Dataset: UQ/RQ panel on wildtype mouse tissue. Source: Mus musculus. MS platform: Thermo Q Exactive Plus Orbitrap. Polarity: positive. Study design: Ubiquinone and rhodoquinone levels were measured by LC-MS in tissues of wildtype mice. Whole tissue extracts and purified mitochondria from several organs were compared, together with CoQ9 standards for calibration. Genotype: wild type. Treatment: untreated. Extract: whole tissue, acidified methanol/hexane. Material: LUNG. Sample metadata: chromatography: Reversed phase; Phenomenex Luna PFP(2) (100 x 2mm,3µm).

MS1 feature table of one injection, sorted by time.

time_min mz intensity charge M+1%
9.02 649.441 4.0e4 1 35
9.02 813.614 4.0e4 - -
9.02 677.475 3.7e4 - -
9.02 829.625 3.7e4 - -
9.02 840.680 3.7e4 - -
9.02 900.663 3.0e4 - -
9.02 743.415 2.4e4 - -
9.02 618.619 2.3e4 - -
9.02 751.504 2.4e4 - -
9.03 671.470 2.7e4 - -
9.03 954.719 2.5e4 - -
9.03 629.618 2.3e4 - -
9.03 839.665 4.1e4 - -
9.03 743.436 2.6e4 1 40
9.03 833.560 2.6e4 - -
9.03 961.716 2.3e4 - -
9.04 709.515 4.4e4 - -
9.04 615.590 5.8e4 - -
9.04 774.577 2.3e4 - -
9.05 947.730 2.8e4 - -
9.05 900.666 2.4e4 - -
9.05 817.590 3.0e4 - -
9.05 809.558 2.9e4 - -
9.05 774.563 2.6e4 - -
9.05 677.466 2.6e4 - -
9.06 782.572 3.4e4 - -
9.06 757.569 2.9e4 - -
9.06 827.602 2.8e4 - -
9.06 677.483 3.4e4 - -
9.06 785.583 2.7e4 - -
9.07 941.731 4.7e4 - -
9.07 814.646 3.8e4 - -
9.07 813.623 3.3e4 - -
9.07 899.696 4.4e4 - -
9.07 839.653 3.3e4 - -
9.07 842.699 2.7e4 - -
9.07 969.726 2.4e4 - -
9.08 774.434 6.1e4 - -
9.08 872.747 3.3e4 - -
9.08 786.603 3.2e4 - -
9.08 679.463 3.0e4 - -
9.08 925.714 5.8e4 - -
9.08 615.590 5.5e4 - -
9.08 639.351 3.6e4 - -
9.08 783.582 2.6e4 - -
9.09 923.633 3.2e4 - -
9.09 827.610 2.7e4 - -
9.09 890.655 2.6e4 - -
9.09 743.435 2.6e4 - -
9.09 995.677 2.6e4 - -
9.09 681.497 2.5e4 - -
9.10 947.730 3.4e4 - -
9.10 793.548 3.4e4 - -
9.10 635.416 3.0e4 - -
9.10 827.597 2.5e4 - -
9.10 788.597 2.4e4 - -
9.10 658.506 2.3e4 - -
9.11 888.730 2.7e4 - -
9.11 853.594 2.4e4 - -
9.11 796.624 2.3e4 - -
9.11 679.458 3.3e4 - -
9.11 645.446 3.2e4 - -
9.11 777.575 2.7e4 - -
9.11 750.523 2.5e4 - -
9.11 959.720 2.4e4 - -
9.11 675.501 3.4e4 - -
9.11 957.712 2.4e4 - -
9.12 825.582 2.6e4 - -
9.12 889.662 6.1e4 - -
9.12 621.435 5.3e4 - -
9.12 929.693 4.8e4 - -
9.12 647.462 4.4e4 - -
9.12 814.652 4.4e4 - -
9.12 701.398 3.9e4 - -
9.12 856.651 3.9e4 - -
9.12 677.476 3.5e4 - -
9.12 969.713 3.4e4 - -
9.12 707.477 3.2e4 - -
9.12 807.558 3.2e4 - -
9.12 827.602 3.2e4 - -
9.12 786.596 3.1e4 - -
9.12 815.638 2.8e4 - -
9.12 888.743 2.8e4 - -
9.12 671.468 2.6e4 - -
9.12 833.417 2.6e4 - -
9.12 830.644 2.5e4 - -
9.12 977.698 2.4e4 1 60
9.12 609.361 2.3e4 - -
9.12 817.590 3.7e4 - -
9.12 942.733 3.1e4 - -
9.12 968.648 2.7e4 - -
9.13 621.442 5.2e4 - -
9.13 743.416 2.5e4 - -
9.13 644.504 2.5e4 - -
9.13 930.699 2.5e4 - -
9.14 952.694 4.0e4 - -
9.14 845.623 3.9e4 1 85
9.14 902.688 3.5e4 - -
9.14 946.727 3.5e4 - -
9.14 673.487 3.5e4 - -
